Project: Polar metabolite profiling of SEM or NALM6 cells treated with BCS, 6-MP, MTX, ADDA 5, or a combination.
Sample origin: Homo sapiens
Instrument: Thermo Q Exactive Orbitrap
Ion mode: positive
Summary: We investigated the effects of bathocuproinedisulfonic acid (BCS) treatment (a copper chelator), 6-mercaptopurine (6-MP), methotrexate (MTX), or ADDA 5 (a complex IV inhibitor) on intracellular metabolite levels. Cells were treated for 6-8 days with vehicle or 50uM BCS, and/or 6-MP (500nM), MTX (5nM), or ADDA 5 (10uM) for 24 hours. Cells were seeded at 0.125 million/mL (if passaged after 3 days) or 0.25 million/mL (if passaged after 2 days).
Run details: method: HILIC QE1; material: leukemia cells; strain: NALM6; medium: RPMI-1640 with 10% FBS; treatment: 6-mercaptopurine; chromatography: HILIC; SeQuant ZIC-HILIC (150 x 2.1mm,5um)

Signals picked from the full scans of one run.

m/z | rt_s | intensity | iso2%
329.133 | 180 | 3.1e5 | -
158.081 | 180 | 2.9e5 | -
354.074 | 180 | 2.9e5 | -
378.075 | 180 | 2.4e5 | -
241.150 | 180 | 2.4e5 | -
221.055 | 180 | 2.3e5 | -
233.085 | 180 | 2.3e5 | -
322.139 | 180 | 2.2e5 | -
288.107 | 180 | 1.9e5 | -
326.134 | 180 | 1.7e5 | -
120.102 | 180 | 1.7e5 | -
282.108 | 180 | 1.4e5 | -
79.023 | 182 | 3.8e5 | -
184.108 | 185 | 6.0e5 | -
482.905 | 185 | 4.9e5 | -
196.108 | 185 | 4.6e5 | -
184.084 | 185 | 3.2e5 | -
120.047 | 185 | 3.1e5 | -
158.096 | 185 | 2.7e5 | -
192.086 | 185 | 2.6e5 | -
548.228 | 185 | 2.2e5 | -
161.082 | 185 | 2.0e5 | -
155.045 | 185 | 1.8e5 | -
189.066 | 185 | 1.7e5 | -
356.108 | 185 | 1.6e5 | -
370.124 | 185 | 1.5e5 | -
152.016 | 185 | 1.5e5 | -
90.055 | 185 | 1.5e5 | -
257.112 | 186 | 7.8e5 | -
140.082 | 186 | 7.3e5 | -
150.055 | 186 | 4.8e5 | -
235.068 | 186 | 4.7e5 | -
216.086 | 186 | 4.4e5 | -
471.035 | 186 | 4.3e5 | -
460.041 | 186 | 4.0e5 | -
202.180 | 186 | 3.6e5 | -
199.071 | 186 | 2.6e5 | -
274.092 | 186 | 2.4e5 | -
338.157 | 186 | 2.2e5 | -
354.119 | 186 | 2.2e5 | -
